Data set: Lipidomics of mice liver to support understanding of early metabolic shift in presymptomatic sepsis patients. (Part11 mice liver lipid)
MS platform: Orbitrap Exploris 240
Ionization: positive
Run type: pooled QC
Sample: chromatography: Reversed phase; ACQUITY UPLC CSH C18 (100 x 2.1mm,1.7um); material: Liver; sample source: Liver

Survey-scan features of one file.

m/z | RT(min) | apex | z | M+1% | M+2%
940.228 | 5.82 | 1.1e7 | 1 | 88 | 76
626.215 | 5.86 | 1.7e8 | 1 | 59 | 43
654.247 | 5.86 | 9.1e6 | 1 | 63 | 44
371.101 | 5.86 | 7.7e6 | 1 | 30 | 18
762.180 | 5.95 | 3.2e7 | 1 | 71 | 58
790.212 | 5.95 | 1.1e7 | 1 | 70 | 59
756.554 | 5.96 | 9.1e7 | 1 | 47 | 13
593.158 | 5.97 | 5.7e6 | 1 | 53 | 38
806.569 | 6.05 | 1.1e8 | 1 | 51 | 15
788.522 | 6.05 | 1.0e7 | 1 | 51 | 14
780.554 | 6.06 | 3.9e7 | 1 | 47 | 13
702.214 | 6.06 | 2.3e7 | 1 | 63 | 50
685.187 | 6.06 | 1.2e7 | - | - | -
686.186 | 6.06 | 1.0e7 | - | - | -
595.136 | 6.06 | 8.7e6 | 1 | 47 | 37
687.185 | 6.06 | 7.6e6 | 1 | 43 | 24
880.282 | 6.11 | 5.9e7 | 1 | 54 | -
738.508 | 6.11 | 5.8e6 | - | - | -
818.212 | 6.12 | 1.1e7 | 1 | 38 | -
877.263 | 6.12 | 6.3e6 | - | - | -
268.978 | 6.12 | 6.3e6 | - | - | -
203.086 | 6.12 | 6.1e6 | - | - | -
906.313 | 6.13 | 5.3e7 | 1 | 87 | 73
202.078 | 6.13 | 2.9e7 | 1 | 12 | -
815.214 | 6.13 | 2.6e7 | 1 | 70 | 71
851.144 | 6.13 | 1.8e7 | 1 | 75 | 42
355.070 | 6.13 | 1.5e7 | 1 | 26 | 23
371.101 | 6.13 | 8.8e6 | 1 | 29 | 18
445.120 | 6.13 | 6.9e6 | - | - | -
851.390 | 6.13 | 6.2e6 | - | - | -
850.251 | 6.14 | 2.9e9 | 1 | 80 | 69
878.282 | 6.14 | 8.9e7 | 1 | 82 | -
892.298 | 6.14 | 2.5e7 | 1 | 78 | 67
882.280 | 6.14 | 1.7e7 | 1 | 45 | 23
851.165 | 6.14 | 1.4e7 | 1 | 85 | 40
871.179 | 6.14 | 1.4e7 | 1 | 75 | 75
359.029 | 6.14 | 1.0e7 | 1 | 39 | 27
299.062 | 6.14 | 9.0e6 | 1 | 32 | 19
285.009 | 6.14 | 6.9e6 | - | - | -
857.200 | 6.15 | 6.1e6 | 1 | 47 | -
